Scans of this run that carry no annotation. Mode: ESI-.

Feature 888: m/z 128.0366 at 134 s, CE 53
[54.5503[18];59.7506[20];60.9682[20];67.7175[20];79.2473[19];91.9899[28];128.0370[100]]

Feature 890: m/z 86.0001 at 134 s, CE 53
[54.9010[9];62.9655[8];79.9155[10];86.0002[100]]

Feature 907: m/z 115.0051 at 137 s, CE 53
[50.6231[27];55.4217[26];66.9501[27];71.0141[100];115.0051[83]]

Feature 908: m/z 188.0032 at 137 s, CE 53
[54.0587[4];79.9577[97];91.9934[17];107.0389[27];108.0468[100];121.8902[5];188.0036[15]]

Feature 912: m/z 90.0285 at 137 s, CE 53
[50.9467[9];51.1550[10];56.3358[10];56.8865[10];59.0639[13];86.4639[13];90.0285[100]]

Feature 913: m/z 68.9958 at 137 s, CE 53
[52.5084[93];52.6720[88];63.4951[100]]

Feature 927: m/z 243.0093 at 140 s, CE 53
[57.1810[32];59.2895[37];62.7608[30];62.8912[26];79.1610[31];80.7334[28];82.9465[54];91.9913[100];201.6336[45]]

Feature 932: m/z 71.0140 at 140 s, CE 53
[55.2245[11];71.0140[100]]

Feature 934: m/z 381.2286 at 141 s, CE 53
[55.0583[8];56.9093[9];58.9935[9];61.9885[11];68.9965[11];69.0349[33];91.9929[18];241.1160[11];381.2276[100]]

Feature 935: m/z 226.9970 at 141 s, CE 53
[71.0142[51];91.9884[56];91.9934[100];112.9896[80]]

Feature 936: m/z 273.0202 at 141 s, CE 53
[68.9958[100];89.0255[33];91.9887[19];96.8823[8];112.9875[27];177.1648[9]]

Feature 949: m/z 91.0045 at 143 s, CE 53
[50.6827[78];66.0621[81];67.2764[90];86.6963[100]]

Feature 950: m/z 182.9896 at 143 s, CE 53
[68.9959[100];112.9870[25]]

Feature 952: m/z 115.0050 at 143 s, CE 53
[72.0173[73];74.0251[100];91.9897[28];102.1354[22]]

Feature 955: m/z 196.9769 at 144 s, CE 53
[59.0138[57];60.0172[46];72.0175[25];79.9577[67];80.9657[100];81.9651[22];91.9876[21];91.9937[33];96.9611[97];97.9603[14];100.0131[48];179.9700[58];183.1722[11]]

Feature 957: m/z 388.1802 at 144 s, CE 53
[59.0137[3];62.8836[3];71.0143[5];75.0092[6];79.9578[100];80.9657[6];91.9918[22];106.9825[4];123.9338[3];124.0089[38];288.8741[3];388.1788[9]]

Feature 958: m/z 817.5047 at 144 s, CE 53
[59.0140[9];74.8837[8];78.9596[100];91.9891[47];220.1002[10];279.2332[21];313.0911[10];381.1547[10];566.8583[10];817.5079[90]]

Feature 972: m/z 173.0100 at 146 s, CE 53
[71.0143[100];91.9890[69];91.9942[95];112.9895[81];159.0435[82]]

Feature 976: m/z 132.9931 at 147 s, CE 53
[53.0644[10];68.9957[100];73.0058[10]]

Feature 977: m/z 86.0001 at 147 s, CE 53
[58.7185[79];59.9226[100];62.3898[88];66.4954[77];68.0152[92];69.2635[73];69.4778[76];76.4981[78]]

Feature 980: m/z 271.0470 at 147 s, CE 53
[79.0073[61];91.9893[100];91.9938[65];114.0368[67];242.2094[88]]

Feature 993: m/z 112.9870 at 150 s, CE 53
[68.9959[100];112.9871[4]]

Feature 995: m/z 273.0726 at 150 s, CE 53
[67.9402[5];68.9958[100];89.0254[31];91.9888[22];91.9952[9];112.9872[22];227.0680[19]]

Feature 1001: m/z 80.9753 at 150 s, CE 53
[71.9028[100];75.1688[91]]

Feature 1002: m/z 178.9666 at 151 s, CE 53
[64.9520[4];79.9580[23];80.9657[100];84.9911[5];91.9904[7];99.0097[7];135.0468[13];170.0751[5]]

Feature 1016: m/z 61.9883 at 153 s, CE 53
[61.9883[100]]

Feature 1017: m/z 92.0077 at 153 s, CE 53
[62.8657[93];63.8417[100];65.6673[70];65.9392[73];81.3927[93]]

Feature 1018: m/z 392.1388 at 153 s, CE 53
[79.9577[100];80.9656[4];91.9887[3];91.9943[3];106.9821[3];124.0088[48];348.1499[6];392.1353[2]]

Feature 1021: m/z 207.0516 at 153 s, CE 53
[51.0437[23];54.0574[22];57.0855[22];80.9656[100];83.0143[39];91.9920[49];95.0152[49];113.0262[36]]

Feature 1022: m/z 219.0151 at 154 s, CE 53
[68.9961[53];71.0144[22];86.1189[23];90.0826[21];91.9913[100]]

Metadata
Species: Mus musculus
Instrument: Thermo Q Exactive Orbitrap
Sample: material: duodenum intestinal content; time: 4 h after injection; dose: 3 µg per mouse; treatment: intracerebroventricular leptin; chromatography: HILIC; Merck SeQuant ZIC-HILIC (150 x 2.1 mm, 5 µm); sample source: Intestinal content
Dataset: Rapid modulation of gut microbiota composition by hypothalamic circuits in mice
